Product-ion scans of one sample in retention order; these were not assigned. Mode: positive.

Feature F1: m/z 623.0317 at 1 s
Peak m/z,RA
270.003,15
289.948,20
331.957,14
351.960,16
353.961,14
354.937,15
393.966,38
413.973,12
415.970,23
455.988,31
457.991,14
475.996,21
477.987,27
479.006,19
540.004,92
558.015,52
602.019,14
623.030,100

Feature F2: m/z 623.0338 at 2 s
Peak m/z,RA
102.973,11
270.982,16
290.922,13
291.934,18
329.961,10
331.957,11
351.960,17
393.972,25
398.974,11
414.986,10
455.991,16
456.039,13
477.989,28
478.994,18
540.006,73
558.017,32
620.529,11
623.030,100

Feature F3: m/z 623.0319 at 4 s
Peak m/z,RA
248.980,19
311.945,21
331.956,14
351.966,19
367.102,15
384.983,12
393.972,32
413.971,17
414.969,13
455.981,30
475.998,19
477.991,33
538.018,13
540.006,100
541.009,36
558.016,39
602.028,13
623.031,86

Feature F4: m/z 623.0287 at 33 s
Peak m/z,RA
125.994,12
168.005,17
185.949,14
290.923,13
331.958,12
333.946,15
351.958,19
373.961,12
393.983,14
413.979,39
415.972,16
455.987,16
456.990,12
475.987,36
477.988,68
540.004,63
558.016,32
623.029,100

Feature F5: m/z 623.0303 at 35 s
Peak m/z,RA
204.970,16
245.936,18
291.931,15
331.953,26
351.965,19
370.767,14
393.968,35
413.977,22
415.971,21
455.992,31
457.991,20
475.989,25
477.989,46
540.006,85
541.003,21
558.016,47
559.016,20
623.032,100

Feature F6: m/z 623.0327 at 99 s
Peak m/z,RA
125.989,17
266.786,13
287.943,12
290.001,15
307.958,14
329.201,14
393.966,14
395.970,13
413.971,15
415.975,21
457.989,13
475.996,35
477.011,13
477.986,24
478.968,15
540.003,99
558.015,49
623.032,100

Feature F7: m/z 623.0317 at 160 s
Peak m/z,RA
105.025,15
105.988,14
229.921,14
274.934,19
289.941,21
331.954,27
351.956,16
393.971,21
413.978,16
415.970,27
455.985,43
475.995,25
477.989,28
540.007,77
541.009,16
558.017,30
602.030,15
623.030,100

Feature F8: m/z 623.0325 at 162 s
Peak m/z,RA
248.976,12
272.853,14
291.938,16
331.956,13
336.944,12
351.957,14
354.961,13
393.971,22
455.990,36
475.994,45
476.074,11
477.989,18
478.991,13
540.005,89
541.004,17
558.014,33
559.023,12
623.030,100

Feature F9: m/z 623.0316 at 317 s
Peak m/z,RA
76.926,13
120.995,13
125.060,13
247.934,19
289.942,20
334.954,14
371.974,14
393.966,27
413.974,14
415.969,19
416.996,15
457.981,23
475.995,20
477.983,30
540.005,100
541.000,26
558.023,18
623.032,98

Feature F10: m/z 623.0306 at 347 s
Peak m/z,RA
125.992,14
265.943,17
282.280,18
351.959,16
393.965,30
397.085,13
453.182,13
455.985,17
475.991,14
477.989,21
532.164,13
539.702,15
540.007,100
541.008,16
558.015,29
620.406,17
621.428,14
623.029,70

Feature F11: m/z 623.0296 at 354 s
Peak m/z,RA
92.927,12
123.962,11
266.254,11
346.978,12
351.962,11
354.782,10
393.976,18
413.972,11
415.975,13
455.986,15
475.996,16
477.992,21
540.002,96
541.013,17
558.018,56
602.009,19
610.595,12
623.031,100

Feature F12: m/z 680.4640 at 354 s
Peak m/z,RA
312.268,22
320.161,21
350.895,33
390.981,22
397.010,20
412.728,23
413.193,21
527.136,22
529.347,20
579.123,26
585.041,20
591.028,26
596.113,20
608.005,20
622.030,26
677.998,25
678.760,22
680.466,100

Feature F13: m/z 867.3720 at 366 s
Peak m/z,RA
115.075,3
147.007,3
162.997,3
211.084,3
263.198,3
345.137,3
355.127,3
437.198,10
438.194,5
448.266,3
451.263,3
453.167,100
453.231,5
454.167,19
455.166,14
456.090,3
458.206,3
474.848,3

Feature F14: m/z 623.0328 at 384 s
Peak m/z,RA
269.952,23
291.938,23
333.950,26
337.093,25
352.946,23
373.962,19
413.971,24
415.967,29
434.986,22
455.980,45
457.989,24
475.996,36
477.988,34
478.058,19
522.252,21
540.005,68
558.010,34
623.029,100

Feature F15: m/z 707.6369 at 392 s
Peak m/z,RA
85.101,7
106.930,6
184.075,20
247.986,8
299.162,6
333.976,7
363.301,7
365.311,100
366.319,17
367.340,7
368.329,7
471.129,6
475.172,6
479.694,6
512.317,6
524.815,8
564.492,8
589.343,8

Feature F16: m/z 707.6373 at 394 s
Peak m/z,RA
63.008,7
177.948,8
184.074,10
185.080,6
186.079,11
207.756,7
250.145,6
274.998,6
326.330,6
363.295,6
365.313,100
366.317,20
366.367,6
367.324,9
371.162,6
394.116,7
436.916,6
465.679,7

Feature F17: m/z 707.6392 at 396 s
Peak m/z,RA
120.082,7
133.090,7
184.074,17
186.076,10
285.715,6
314.277,7
325.264,7
325.317,7
326.323,10
327.333,8
365.313,100
365.372,10
366.315,35
437.203,6
461.199,7
510.249,11
609.153,6
705.874,8

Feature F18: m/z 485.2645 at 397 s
Peak m/z,RA
133.086,8
169.049,8
195.004,8
195.029,12
236.952,10
284.249,10
325.271,24
365.093,9
374.270,8
389.222,9
409.903,9
427.220,22
428.242,8
429.316,9
442.849,8
444.461,9
445.232,100
446.237,21

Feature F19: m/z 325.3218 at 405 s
Peak m/z,RA
97.101,8
123.080,12
131.016,9
134.108,9
141.105,9
149.058,12
154.942,10
155.114,8
159.082,7
163.116,11
175.035,10
201.060,8
221.225,9
286.283,9
307.316,7
319.923,8
322.974,12
325.322,100

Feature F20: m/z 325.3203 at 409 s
Peak m/z,RA
72.069,5
86.098,5
88.077,5
93.075,8
110.103,5
131.002,6
136.931,5
141.102,11
142.113,4
151.084,5
155.126,5
160.087,5
184.067,4
186.929,5
279.151,5
296.295,5
319.749,5
325.322,100

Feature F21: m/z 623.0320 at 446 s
Peak m/z,RA
61.992,14
168.007,16
287.951,14
289.938,22
314.034,14
332.934,13
353.954,15
354.937,12
393.966,19
413.977,13
416.961,14
457.990,26
477.988,16
540.002,63
558.026,17
593.671,12
621.438,14
623.032,100

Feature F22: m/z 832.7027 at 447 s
Peak m/z,RA
104.106,9
125.002,9
125.136,8
129.073,10
179.088,9
184.073,100
185.075,13
188.113,8
287.233,9
323.260,8
336.929,8
423.136,9
464.183,8
537.400,9
546.336,9
689.645,13
758.667,8
829.482,9

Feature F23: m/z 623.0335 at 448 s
Peak m/z,RA
157.125,17
225.969,16
291.934,28
308.933,18
335.737,21
349.973,19
351.955,21
373.975,24
374.955,17
411.984,22
457.981,17
475.993,34
477.986,46
478.032,19
479.014,19
540.001,100
558.012,60
623.031,90

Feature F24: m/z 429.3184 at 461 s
Peak m/z,RA
110.982,9
116.071,11
116.986,10
157.088,8
256.170,12
265.140,10
274.043,9
299.204,9
305.203,12
311.307,12
313.052,9
313.196,9
324.333,9
339.224,9
350.276,10
371.164,12
373.225,11
429.320,100

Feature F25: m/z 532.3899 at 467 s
Peak m/z,RA
118.098,23
143.017,22
157.123,19
175.133,26
194.109,19
233.176,24
243.294,22
249.061,25
256.259,20
271.161,19
321.212,18
325.218,22
330.216,25
355.218,20
420.829,19
462.245,18
529.302,20
532.396,100

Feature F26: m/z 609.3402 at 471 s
Peak m/z,RA
61.079,12
119.085,11
194.153,10
277.215,9
309.174,8
344.251,8
385.088,8
385.182,9
405.299,8
407.925,8
426.393,9
428.827,8
440.405,10
483.669,9
594.945,9
607.335,14
607.452,8
609.334,100

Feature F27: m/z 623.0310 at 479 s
Peak m/z,RA
191.960,15
225.969,15
234.240,16
293.135,15
329.951,22
363.750,14
373.966,15
392.965,15
393.982,22
413.979,23
439.425,17
475.987,16
477.987,15
540.005,75
541.004,31
558.022,22
620.451,17
623.032,100

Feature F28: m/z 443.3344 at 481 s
Peak m/z,RA
81.068,13
95.090,16
119.087,10
121.108,11
156.135,12
162.054,22
164.121,13
176.060,12
208.077,12
220.088,14
274.023,12
283.263,13
292.947,14
300.280,12
340.327,11
343.308,10
374.797,10
443.334,100

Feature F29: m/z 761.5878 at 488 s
Peak m/z,RA
89.061,10
115.962,12
138.059,11
184.074,100
184.126,7
185.074,8
186.082,7
204.085,7
229.138,8
390.125,8
416.226,10
419.236,10
500.784,7
519.267,15
522.365,8
537.387,7
577.508,15
706.450,10

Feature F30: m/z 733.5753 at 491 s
Peak m/z,RA
85.105,11
121.105,12
164.921,11
177.115,12
184.074,100
323.013,12
333.141,11
430.104,12
468.829,10
519.248,12
563.035,13
580.905,13
590.524,11
591.536,10
614.330,10
627.406,13
656.491,10
714.020,11

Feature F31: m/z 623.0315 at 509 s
Peak m/z,RA
46.032,18
115.097,28
125.993,19
217.073,19
264.263,27
287.944,18
319.255,19
331.952,31
393.967,26
395.965,22
413.979,28
418.227,22
475.988,35
477.991,39
540.010,100
540.076,18
558.013,22
623.029,70

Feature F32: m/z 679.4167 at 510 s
Peak m/z,RA
149.129,6
163.114,5
184.073,6
206.132,5
264.264,7
267.127,5
309.034,5
323.186,8
353.265,5
385.341,7
412.272,6
471.285,6
554.201,5
561.507,6
607.391,6
664.475,6
677.400,10
679.416,100

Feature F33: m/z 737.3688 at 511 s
Peak m/z,RA
97.103,18
120.969,15
125.002,24
184.040,13
184.074,100
204.096,13
243.025,13
314.214,13
343.230,14
405.784,16
435.056,15
448.202,13
481.398,12
496.341,14
577.504,23
599.500,12
679.419,63
680.420,17

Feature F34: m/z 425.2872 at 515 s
Peak m/z,RA
105.067,4
123.098,3
159.018,5
184.075,3
189.123,3
205.086,4
205.194,3
251.041,4
256.819,4
261.160,2
283.117,4
304.848,3
333.017,3
367.174,4
386.189,4
408.093,4
422.171,3
425.288,100

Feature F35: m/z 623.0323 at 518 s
Peak m/z,RA
117.095,18
139.115,21
233.170,22
264.266,45
291.955,23
350.948,18
353.179,21
360.814,20
391.988,19
395.123,20
395.962,29
415.977,32
455.984,23
457.982,21
477.992,43
540.005,90
558.022,45
623.033,100

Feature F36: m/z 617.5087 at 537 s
Peak m/z,RA
106.054,23
123.995,27
137.075,29
229.033,28
264.266,44
301.208,27
313.277,35
338.697,24
353.948,44
365.224,25
393.974,28
477.986,28
517.840,28
540.007,32
558.040,37
564.422,25
614.463,29
615.583,100

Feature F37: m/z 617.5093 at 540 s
Peak m/z,RA
87.047,77
101.060,77
125.098,100
131.086,90
177.111,78
187.067,91
227.127,75
252.944,73
265.278,71
302.134,79
320.122,95
334.118,88
415.982,83
455.989,90
503.002,73
515.318,77
540.001,81
606.981,78

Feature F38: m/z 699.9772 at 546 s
Peak m/z,RA
175.132,14
176.131,6
177.119,9
184.074,100
185.079,6
186.129,14
233.176,12
242.848,7
289.197,6
291.220,10
302.704,6
343.768,6
368.944,8
563.498,11
605.541,10
627.561,6
639.017,6
658.006,6

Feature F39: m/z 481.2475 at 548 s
Peak m/z,RA
111.045,7
184.072,7
193.049,9
223.088,7
233.155,9
235.052,9
242.848,8
252.009,7
275.075,14
276.113,6
292.073,7
326.286,8
339.297,8
343.127,7
352.431,8
393.272,8
425.182,12
481.247,100

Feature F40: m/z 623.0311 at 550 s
Peak m/z,RA
135.120,20
200.933,16
269.942,15
310.010,24
313.171,16
393.966,18
413.282,15
414.022,16
452.294,15
455.980,16
457.983,25
475.992,27
477.991,30
539.286,15
540.002,100
558.014,32
603.421,15
623.032,68

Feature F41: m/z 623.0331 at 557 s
Peak m/z,RA
121.102,23
195.101,23
232.921,24
239.087,24
264.269,57
266.283,23
340.173,45
353.948,24
418.979,22
455.343,22
455.991,32
457.988,30
467.731,27
477.990,48
540.006,100
541.014,29
620.389,26
623.031,65

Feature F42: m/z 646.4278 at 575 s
Peak m/z,RA
97.083,13
101.084,17
123.909,15
194.117,17
258.836,13
260.169,13
264.270,25
277.109,12
281.158,13
317.219,15
415.269,16
416.375,13
474.276,25
534.305,18
586.407,16
601.284,14
630.617,17
646.424,100

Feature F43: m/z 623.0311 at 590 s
Peak m/z,RA
164.921,15
182.974,17
191.146,15
231.135,14
264.267,34
266.280,17
286.805,16
391.242,16
393.975,23
457.972,22
475.998,30
477.984,44
522.551,15
540.005,100
541.012,19
558.017,19
620.370,23
623.033,59

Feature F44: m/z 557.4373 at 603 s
Peak m/z,RA
135.113,8
169.054,8
183.138,8
225.106,8
227.804,8
253.156,9
283.154,11
325.289,10
401.184,10
449.306,9
467.009,9
494.505,13
514.371,9
515.313,18
534.873,12
554.562,12
555.418,9
557.438,100

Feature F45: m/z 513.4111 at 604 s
Peak m/z,RA
151.106,6
189.126,7
201.162,7
213.062,5
248.171,6
256.260,10
283.258,5
285.027,5
336.867,7
345.162,7
348.209,5
381.791,6
401.228,6
426.798,7
457.295,6
479.403,6
511.581,7
513.412,100

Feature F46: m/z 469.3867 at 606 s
Peak m/z,RA
82.023,4
85.105,5
95.084,6
122.104,5
124.115,6
159.122,4
181.086,6
223.098,4
233.061,6
254.160,4
328.950,4
336.794,5
368.349,4
388.980,4
411.321,5
451.280,5
466.486,5
469.387,100

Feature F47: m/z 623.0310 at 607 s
Peak m/z,RA
101.094,17
175.133,18
186.956,15
264.269,93
282.279,26
289.956,16
311.296,15
413.974,20
415.960,21
455.995,37
477.991,41
495.293,15
540.005,96
541.009,25
558.013,37
579.364,16
619.370,18
623.027,100

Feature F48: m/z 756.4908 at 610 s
Peak m/z,RA
113.061,21
139.072,20
145.085,57
177.119,28
184.071,27
200.123,57
203.125,100
206.140,20
215.141,20
229.141,43
233.180,42
258.163,47
261.167,29
269.191,22
316.207,26
643.521,21
697.511,30
756.501,57

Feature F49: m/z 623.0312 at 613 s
Peak m/z,RA
82.068,30
108.088,24
264.272,64
265.268,44
282.279,39
284.296,24
285.284,26
331.959,24
415.971,37
455.986,41
475.989,32
540.006,100
541.003,33
558.025,29
619.370,42
620.569,31
621.434,34
623.027,84

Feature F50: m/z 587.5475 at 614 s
Peak m/z,RA
107.084,9
127.073,9
147.920,12
156.142,13
162.911,10
193.047,9
195.071,11
211.059,28
239.237,9
267.124,10
287.162,12
310.307,10
333.268,9
368.333,9
384.819,9
531.353,10
585.400,17
587.543,100

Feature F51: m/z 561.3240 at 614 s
Peak m/z,RA
119.089,13
123.120,13
147.118,14
174.985,14
264.261,12
276.180,13
281.297,27
282.278,100
289.116,14
309.327,17
310.309,70
327.335,37
446.366,12
457.275,19
515.313,26
558.565,12
559.383,12
561.326,70

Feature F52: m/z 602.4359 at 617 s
Peak m/z,RA
107.082,14
162.044,13
205.106,14
207.098,13
234.170,13
262.250,11
337.348,12
338.200,16
378.190,14
424.241,14
488.311,12
490.315,37
490.369,14
491.308,16
493.286,16
501.309,11
600.417,22
602.439,100

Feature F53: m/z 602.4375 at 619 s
Peak m/z,RA
139.079,7
225.076,10
249.014,10
263.138,7
263.172,9
321.162,8
351.213,7
374.255,8
376.249,11
434.255,8
470.280,7
488.295,10
490.311,20
545.366,8
600.427,22
600.525,12
600.797,8
602.438,100

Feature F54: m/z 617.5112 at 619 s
Peak m/z,RA
87.058,42
157.125,46
169.052,36
217.082,35
264.263,86
265.266,36
291.225,38
324.265,40
331.952,42
333.951,40
362.303,65
393.965,43
395.965,41
415.959,67
455.110,36
540.016,41
615.585,48
617.508,100

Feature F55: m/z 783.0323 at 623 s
Peak m/z,RA
87.046,98
99.084,37
115.078,22
173.115,22
184.075,45
200.121,100
203.129,57
229.144,85
258.166,35
261.169,37
287.691,23
319.214,26
417.255,24
429.276,27
533.325,22
617.509,38
618.520,35
783.040,27

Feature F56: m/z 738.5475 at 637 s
Peak m/z,RA
127.035,10
149.019,9
164.008,23
182.042,9
240.123,9
281.047,9
297.247,9
359.021,13
567.359,9
575.511,11
577.519,9
597.476,10
599.492,17
618.506,13
735.451,15
736.466,14
736.598,9
738.545,100

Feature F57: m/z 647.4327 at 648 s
Peak m/z,RA
107.088,10
135.114,9
153.900,11
177.088,10
191.129,10
252.266,9
264.270,100
265.272,41
279.231,9
282.280,22
283.278,15
490.350,10
544.609,9
587.548,10
613.464,10
644.541,9
645.477,16
647.432,43

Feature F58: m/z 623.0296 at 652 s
Peak m/z,RA
252.272,21
264.266,100
264.300,14
265.272,18
282.282,34
284.295,22
313.180,15
413.967,17
455.988,27
475.990,14
477.987,31
540.006,69
558.015,32
606.604,18
619.365,20
619.436,17
620.369,33
623.034,43

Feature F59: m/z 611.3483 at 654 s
Peak m/z,RA
111.118,10
131.073,11
162.913,11
230.129,13
241.064,14
250.249,12
253.153,11
283.284,10
312.180,11
312.293,11
313.180,100
314.186,29
345.255,11
553.388,62
554.388,28
556.401,14
595.275,13
609.334,29

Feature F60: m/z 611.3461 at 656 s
Peak m/z,RA
115.089,15
142.122,17
169.083,11
170.053,14
209.188,18
215.004,15
255.229,15
263.205,12
297.212,14
312.289,12
313.182,76
315.173,24
323.270,12
380.216,12
553.388,100
554.399,15
609.345,36
609.540,12

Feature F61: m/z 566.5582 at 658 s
Peak m/z,RA
109.104,5
124.112,5
187.816,6
236.236,10
252.316,5
264.269,100
265.272,20
266.275,5
267.268,8
281.295,12
282.280,52
283.284,12
284.291,9
299.306,14
309.327,12
310.313,30
311.311,18
327.336,7

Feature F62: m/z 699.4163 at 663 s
Peak m/z,RA
80.090,15
89.058,15
108.080,12
109.076,12
177.127,11
184.073,18
203.132,15
264.266,12
311.290,11
359.012,12
369.345,13
429.090,12
561.479,13
568.387,13
649.410,11
680.725,14
690.656,15
699.410,100

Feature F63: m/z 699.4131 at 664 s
Peak m/z,RA
83.089,6
83.877,7
87.047,8
157.124,6
184.071,14
267.271,7
297.083,7
297.281,6
311.293,6
312.993,6
490.949,7
643.525,8
643.618,7
657.434,7
662.842,6
679.450,7
697.481,10
699.415,100

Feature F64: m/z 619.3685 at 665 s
Peak m/z,RA
197.112,25
264.271,46
265.268,34
282.274,54
331.956,29
338.348,26
380.329,25
469.311,25
477.985,31
478.055,26
540.012,49
543.334,26
553.384,30
564.456,27
616.574,38
617.484,32
617.561,36
619.372,100

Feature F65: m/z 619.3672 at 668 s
Peak m/z,RA
108.076,24
119.063,24
138.904,27
176.065,23
194.866,28
252.262,28
264.268,49
265.273,28
309.269,24
329.202,27
355.357,23
362.306,41
380.321,24
477.981,45
540.003,69
558.010,52
617.597,32
619.366,100

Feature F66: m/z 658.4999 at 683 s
Peak m/z,RA
133.067,14
158.989,10
179.066,10
225.075,20
227.100,11
375.251,10
383.292,12
418.329,13
434.255,14
482.589,10
505.318,11
523.942,12
546.375,24
547.393,11
620.217,11
655.500,34
656.484,11
658.497,100

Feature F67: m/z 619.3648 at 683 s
Peak m/z,RA
154.156,23
208.812,23
262.252,41
264.269,87
269.119,26
286.970,28
297.366,26
340.364,26
362.305,37
457.994,40
493.922,32
540.006,56
560.519,23
573.386,26
616.371,23
616.564,40
617.508,32
619.366,100

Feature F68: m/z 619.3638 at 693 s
Peak m/z,RA
229.948,24
240.937,24
245.934,19
264.265,52
265.267,29
268.321,19
282.270,20
309.954,20
359.256,19
364.288,20
371.253,22
415.973,19
477.989,36
515.296,20
539.999,26
558.998,20
563.378,19
619.360,100

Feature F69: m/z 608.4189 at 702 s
Peak m/z,RA
98.100,3
134.094,5
213.012,3
226.959,4
227.130,3
250.250,4
255.159,4
256.166,3
264.268,5
265.276,6
283.257,3
310.360,4
334.310,3
532.315,4
549.322,4
591.580,5
594.654,4
608.419,100

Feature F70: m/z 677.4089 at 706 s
Peak m/z,RA
95.086,16
111.118,16
131.034,15
159.065,13
233.189,16
264.264,12
316.300,15
387.386,12
433.177,14
550.946,14
563.366,12
564.343,12
613.007,13
616.570,15
619.451,13
631.422,11
663.457,12
677.402,100

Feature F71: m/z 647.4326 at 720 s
Peak m/z,RA
163.147,12
215.145,14
236.873,11
258.153,15
261.167,12
262.256,25
264.266,100
264.322,13
265.285,14
280.267,11
282.280,28
302.203,12
309.279,18
355.180,12
365.341,13
630.608,18
644.612,12
647.439,25

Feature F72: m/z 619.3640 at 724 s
Peak m/z,RA
137.131,17
146.957,23
212.914,24
267.947,17
282.281,31
325.304,19
367.281,19
413.996,18
455.980,21
476.014,22
477.985,27
487.866,17
540.005,30
540.064,18
573.569,18
574.361,23
581.959,18
619.368,100

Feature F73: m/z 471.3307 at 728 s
Peak m/z,RA
82.946,12
107.973,8
162.997,10
166.121,9
230.244,8
232.894,13
237.121,8
240.275,9
244.092,11
283.261,8
303.116,8
323.117,8
344.993,8
427.262,16
468.455,8
469.386,8
469.467,11
471.329,100

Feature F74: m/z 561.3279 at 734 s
Peak m/z,RA
50.070,18
145.086,16
165.936,14
172.058,17
184.883,14
233.192,17
259.214,12
293.081,16
310.318,14
341.928,14
375.175,17
515.318,25
544.980,14
559.380,54
559.464,15
559.518,53
559.601,15
561.324,100

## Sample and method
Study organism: Homo sapiens
Mass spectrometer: maXis
Preparation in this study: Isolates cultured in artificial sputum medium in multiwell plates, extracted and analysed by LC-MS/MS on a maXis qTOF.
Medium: artificial sputum medium
Material: culture
Title: CF Strains ASM Media
Tags: Cystic Fibrosis, isolates, pathogen
